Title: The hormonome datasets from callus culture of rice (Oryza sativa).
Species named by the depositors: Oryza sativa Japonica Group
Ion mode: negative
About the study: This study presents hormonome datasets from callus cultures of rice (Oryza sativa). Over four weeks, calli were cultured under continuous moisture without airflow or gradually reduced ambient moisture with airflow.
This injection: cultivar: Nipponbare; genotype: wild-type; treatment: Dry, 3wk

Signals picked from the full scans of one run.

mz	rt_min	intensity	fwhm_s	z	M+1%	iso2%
214.081	16.43	1.4e3	3	-	-	-
208.985	16.43	1.5e3	16	-	-	-
208.940	16.43	1.2e3	4	-	-	-
214.145	16.46	2.1e5	9	-	-	-
214.088	16.49	2.7e3	13	-	-	-
208.940	16.49	1.6e3	6	-	-	-
214.117	16.58	1.2e4	11	-	-	-
214.063	16.63	2.1e3	12	-	-	-
208.940	16.66	1.8e3	21	-	-	-
214.153	16.70	4.5e3	12	-	-	-
214.080	16.70	1.1e3	6	-	-	-
209.005	16.73	5.8e3	149	-	-	-
209.130	16.77	1.3e3	5	-	-	-
209.020	16.81	1.2e3	2	-	-	-
214.063	16.83	7.7e2	3	-	-	-
214.072	16.85	1.5e3	12	-	-	-
209.155	16.90	2.3e4	8	-	-	-
214.081	16.92	1.1e3	3	-	-	-
214.153	16.93	1.7e3	3	-	-	-
209.020	16.94	1.2e3	3	-	-	-
208.985	16.95	1.8e3	10	-	-	-
214.003	16.97	1.3e3	3	-	-	-
331.072	17.03	3.4e3	4	-	-	-
331.168	17.04	7.0e3	3	-	-	-
331.192	17.04	5.6e3	12	-	-	-
333.183	17.04	1.5e4	9	-	-	-
333.229	17.06	3.4e3	6	-	-	-
333.219	17.07	3.8e3	9	-	-	-
333.084	17.08	1.6e3	3	-	-	-
331.168	17.13	8.6e3	14	-	-	-
331.095	17.14	1.7e3	5	-	-	-
333.147	17.14	1.1e4	16	-	-	-
333.171	17.21	2.4e4	11	-	-	-
331.249	17.26	2.2e5	6	-	-	-
333.023	17.27	1.5e3	2	-	-	-
333.255	17.28	6.7e3	8	-	-	-
331.193	17.29	6.7e3	13	-	-	-
333.228	17.31	4.4e3	6	-	-	-
333.208	17.36	2.1e4	11	-	-	-
333.111	17.39	4.0e3	25	-	-	-
331.104	17.41	5.8e3	5	-	-	-
333.100	17.44	2.0e3	7	-	-	-
331.214	17.46	4.2e5	8	-	-	-
333.219	17.48	1.2e4	8	-	-	-
333.031	17.48	4.8e3	9	-	-	-
333.245	17.49	5.6e4	11	-	-	-
331.240	17.50	7.4e6	11	-	-	-
331.223	17.52	3.0e4	4	-	-	-
333.138	17.53	2.8e4	12	-	-	-
333.156	17.53	1.6e4	44	-	-	-
331.122	17.55	9.3e3	3	-	-	-
333.192	17.56	1.5e5	9	-	-	-
331.141	17.57	3.0e4	15	-	-	-
331.104	17.58	7.9e3	6	-	-	-
333.183	17.58	7.5e3	9	-	-	-
333.229	17.61	3.1e3	8	-	-	-
331.159	17.61	2.1e4	11	-	-	-
331.204	17.62	8.0e3	6	-	-	-
333.077	17.63	1.1e4	8	-	-	-
331.062	17.63	9.2e3	4	-	-	-
333.120	17.64	3.9e3	33	-	-	-
331.266	17.67	7.1e3	6	-	-	-
331.223	17.68	1.8e4	5	-	-	-
333.208	17.68	1.9e4	13	-	-	-
331.256	17.69	1.7e4	6	-	-	-
331.205	17.69	5.3e3	2	-	-	-
333.022	17.74	1.3e3	3	-	-	-
331.168	17.74	9.4e3	8	-	-	-
331.177	17.84	2.0e5	29	-	-	-
331.205	17.94	8.4e3	13	-	-	-
331.096	17.97	3.7e3	9	-	-	-
331.085	17.99	1.3e3	3	-	-	-
330.981	17.99	1.0e3	2	-	-	-
333.168	18.00	2.0e6	8	-	-	-
331.054	18.00	1.6e3	8	-	-	-
331.062	18.01	7.3e3	9	-	-	-
331.104	18.04	4.9e3	35	-	-	-
331.192	18.12	4.2e4	8	-	-	-
331.213	18.13	3.2e5	8	-	-	-
333.218	18.14	9.7e3	8	-	-	-
333.101	18.15	3.6e3	12	-	-	-
333.208	18.18	2.0e5	8	-	-	-
331.249	18.19	3.1e5	7	-	-	-
333.075	18.22	2.0e3	3	-	-	-
333.111	18.24	2.8e3	6	-	-	-
331.177	18.27	1.6e5	14	-	-	-
333.156	18.27	1.1e4	23	-	-	-
331.123	18.30	2.9e4	8	-	-	-
333.255	18.37	1.3e3	2	-	-	-
331.156	18.38	1.6e4	21	-	-	-
331.204	18.38	9.8e3	14	-	-	-
333.228	18.38	4.6e3	17	-	-	-
333.076	18.38	1.2e3	2	-	-	-
333.111	18.43	2.5e3	9	-	-	-
331.132	18.44	3.6e3	6	-	-	-
331.168	18.46	5.7e3	11	-	-	-
333.120	18.46	4.7e3	4	-	-	-
331.076	18.48	6.1e3	3	-	-	-
328.177	18.52	8.7e3	23	-	-	-
328.158	18.55	3.1e3	4	-	-	-
